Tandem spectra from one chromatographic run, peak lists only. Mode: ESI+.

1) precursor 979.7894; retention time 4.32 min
535.450 7
534.458 34
533.452 100
519.441 11
484.344 6
483.339 14
471.339 5
470.334 9
469.329 54

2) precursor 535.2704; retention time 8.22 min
535.272 100
463.288 7
351.180 5
293.136 5
251.122 4
221.115 5
197.079 4
195.098 6
179.108 6
123.041 10

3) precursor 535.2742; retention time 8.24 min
535.272 100
533.456 6
507.275 3
463.280 3
295.148 3
265.102 3
237.110 4
211.093 3
179.068 3
123.044 4

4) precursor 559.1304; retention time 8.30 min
559.129 100
311.156 5
295.148 8
237.112 6
225.056 6
223.094 8
223.061 6
197.080 8
181.082 8
123.042 6

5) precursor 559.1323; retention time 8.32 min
559.130 100
357.068 4
299.065 3
237.110 5
226.044 2
225.058 3
195.096 2
181.081 3
179.070 2
123.043 7

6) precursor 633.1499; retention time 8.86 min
633.150 100
357.065 8
356.073 4
355.071 5
329.157 4
271.116 4
223.065 4
197.077 3
181.081 4
123.041 5

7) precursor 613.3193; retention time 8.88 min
371.100 26
359.029 26
357.064 28
356.069 36
355.070 100
299.062 23
285.010 34
237.110 24
223.065 48
123.042 30

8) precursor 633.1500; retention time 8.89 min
633.149 100
357.068 5
356.072 3
355.072 2
301.059 2
299.062 2
285.010 3
225.052 2
197.078 2
181.083 2

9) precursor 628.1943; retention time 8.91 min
371.100 18
359.027 24
357.069 15
356.071 26
355.070 100
299.061 47
285.011 34
225.043 20
223.063 43
123.042 17

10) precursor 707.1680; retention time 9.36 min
707.169 100
381.187 2
373.096 2
357.068 4
356.073 2
355.071 2
351.183 3
251.124 2
184.073 2
123.042 3

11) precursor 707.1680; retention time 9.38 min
707.169 100
359.032 2
358.069 2
357.068 4
356.070 2
355.068 3
299.065 2
251.126 2
197.080 2
123.042 2

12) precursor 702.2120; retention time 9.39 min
429.088 35
371.102 27
359.028 42
357.066 22
356.069 36
355.069 100
341.017 17
299.061 51
285.010 30
223.063 45

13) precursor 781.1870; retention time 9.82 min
781.187 100
357.069 6
356.069 6
355.073 5
299.063 5
211.095 3
197.078 4
195.099 4
181.083 3
123.042 5

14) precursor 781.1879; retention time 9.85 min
781.187 100
371.102 3
357.068 6
356.070 4
355.070 3
301.061 3
299.062 3
255.122 3
181.085 3
137.058 3

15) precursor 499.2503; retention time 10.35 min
255.120 41
251.123 31
237.109 71
235.129 36
223.096 45
195.099 45
181.083 64
177.089 31
137.058 32
123.042 100

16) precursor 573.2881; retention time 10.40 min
571.503 60
295.153 37
269.135 35
237.110 45
209.076 32
197.078 74
195.098 50
181.083 50
137.057 42
123.041 100

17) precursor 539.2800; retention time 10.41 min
539.283 38
537.261 30
295.151 56
293.136 31
237.110 51
209.080 51
195.097 32
181.084 54
137.057 31
123.042 100

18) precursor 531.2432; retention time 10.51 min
255.118 31
211.092 29
209.080 41
197.079 47
195.098 28
193.085 23
181.085 51
179.067 20
137.058 39
123.042 100

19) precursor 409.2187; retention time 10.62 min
409.217 48
407.208 32
351.178 33
237.109 100
223.094 52
221.115 31
209.079 33
193.086 30
179.068 59
123.042 49

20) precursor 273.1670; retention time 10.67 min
273.168 100
271.151 9
256.262 16
230.145 9
175.028 6
167.037 5
152.950 5
139.003 6
123.084 8
113.057 5

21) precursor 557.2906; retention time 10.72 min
557.288 37
555.273 38
295.149 37
251.128 38
237.108 63
197.077 67
195.101 43
181.085 70
137.057 62
123.042 100

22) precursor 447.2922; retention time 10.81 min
447.293 100
445.325 4
445.278 17
389.299 3
389.191 3
237.111 4
209.076 3
193.086 3
181.082 3
123.040 6

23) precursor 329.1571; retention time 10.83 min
329.156 82
256.121 24
255.119 100
223.098 32
197.079 87
183.063 100
181.084 41
137.058 39
123.041 81
121.061 39

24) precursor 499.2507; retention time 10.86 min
497.267 39
295.151 57
255.120 46
251.123 39
237.110 71
223.093 58
195.099 44
193.083 40
181.084 77
123.041 100

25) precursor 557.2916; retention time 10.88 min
555.273 36
311.147 50
295.150 36
255.121 34
237.109 76
209.079 35
197.078 56
195.100 40
181.084 66
123.042 100

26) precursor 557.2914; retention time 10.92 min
557.293 31
295.153 42
237.110 60
209.077 27
197.078 43
195.100 41
181.084 65
179.069 27
137.057 30
123.042 100

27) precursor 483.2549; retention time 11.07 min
483.256 73
481.262 53
481.244 50
295.150 58
237.110 100
235.130 52
223.094 59
209.078 54
181.084 78
123.042 99

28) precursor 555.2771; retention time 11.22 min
553.292 43
295.152 58
237.110 58
223.094 55
209.078 39
197.077 44
195.099 59
181.083 85
137.057 44
123.043 100

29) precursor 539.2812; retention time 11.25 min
299.305 17
283.283 18
282.279 100
281.295 15
237.110 7
209.078 5
197.079 4
181.083 4
137.058 5
123.042 5

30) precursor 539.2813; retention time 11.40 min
299.305 16
295.152 15
283.283 19
282.279 100
281.296 11
237.110 13
197.078 10
195.099 12
181.083 15
123.042 22

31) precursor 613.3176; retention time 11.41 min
329.158 38
325.166 34
311.147 39
255.121 46
237.110 46
197.078 33
195.100 40
181.084 60
137.058 46
123.042 100

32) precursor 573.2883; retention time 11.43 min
329.158 42
311.150 33
295.153 34
255.119 66
237.110 42
197.079 58
195.099 38
181.083 82
137.058 32
123.041 100

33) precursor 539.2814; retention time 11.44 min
539.285 14
299.305 21
295.150 14
283.283 23
282.279 100
281.297 14
237.110 17
195.100 12
181.085 19
123.041 22

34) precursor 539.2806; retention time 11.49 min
539.280 17
537.268 17
299.307 18
283.282 25
282.279 100
281.296 16
237.110 20
195.098 16
181.084 16
123.043 29

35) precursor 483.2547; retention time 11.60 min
481.253 50
295.150 59
237.108 90
235.131 41
223.093 55
195.101 43
193.082 37
181.083 52
179.067 38
123.042 100

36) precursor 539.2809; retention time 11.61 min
539.288 33
295.149 32
283.281 27
282.279 100
237.110 38
195.099 27
193.082 25
181.083 31
137.058 23
123.042 60

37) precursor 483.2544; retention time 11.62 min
295.150 47
255.122 35
237.110 80
223.095 45
221.114 35
209.079 53
181.084 76
177.090 41
137.058 36
123.041 100

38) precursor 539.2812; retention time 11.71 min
537.255 33
295.150 70
282.279 100
237.110 58
235.130 44
195.097 32
193.084 35
181.084 68
137.057 44
123.042 54

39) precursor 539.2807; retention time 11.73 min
537.265 44
295.153 56
282.279 100
237.110 42
223.094 36
209.078 62
195.099 48
181.084 69
179.070 37
123.042 80

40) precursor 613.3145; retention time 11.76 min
329.158 53
311.146 56
295.153 48
255.119 57
237.109 63
197.077 41
195.098 42
181.084 73
137.058 44
123.042 100

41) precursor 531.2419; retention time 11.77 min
529.270 24
311.147 25
267.120 31
255.120 55
197.079 53
195.100 25
181.083 41
179.068 27
137.057 54
123.042 100

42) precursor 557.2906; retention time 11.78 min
311.151 28
295.150 45
255.121 36
237.110 72
223.093 31
209.078 40
195.098 41
181.082 74
137.057 34
123.041 100

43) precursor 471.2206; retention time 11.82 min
267.120 28
255.121 37
237.110 38
223.096 34
209.080 73
197.078 41
195.099 36
181.083 59
137.057 37
123.042 100

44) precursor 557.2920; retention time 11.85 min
557.290 45
255.121 36
237.109 53
223.093 37
209.078 45
197.078 51
195.099 58
181.084 84
137.058 51
123.042 100

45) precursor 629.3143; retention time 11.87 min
329.158 73
313.163 37
255.120 59
237.109 67
197.079 55
195.100 45
193.082 37
181.083 82
137.057 57
123.042 100

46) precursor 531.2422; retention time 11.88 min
529.422 34
329.156 32
255.119 70
211.093 40
209.080 49
197.078 84
195.098 44
181.085 43
137.057 86
123.042 100

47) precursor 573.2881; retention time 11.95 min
573.295 42
329.156 53
295.151 39
255.119 54
237.110 62
197.079 44
195.099 57
181.084 66
137.057 47
123.042 100

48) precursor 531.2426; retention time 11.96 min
267.121 30
255.120 53
237.110 35
211.093 37
209.078 37
197.079 49
195.098 35
181.083 63
137.057 75
123.042 100

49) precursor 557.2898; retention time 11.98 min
557.291 53
295.150 59
255.119 48
237.110 73
209.079 57
197.078 83
195.099 78
181.083 95
137.057 71
123.042 100

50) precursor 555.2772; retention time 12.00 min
555.284 36
553.294 48
295.154 34
251.123 42
237.110 56
223.092 38
197.078 46
195.099 54
181.084 93
123.042 100

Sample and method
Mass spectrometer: maXis
Sample: run type: blank; method: C18 UHPLC, Bruker maXis QTOF, positive mode
Data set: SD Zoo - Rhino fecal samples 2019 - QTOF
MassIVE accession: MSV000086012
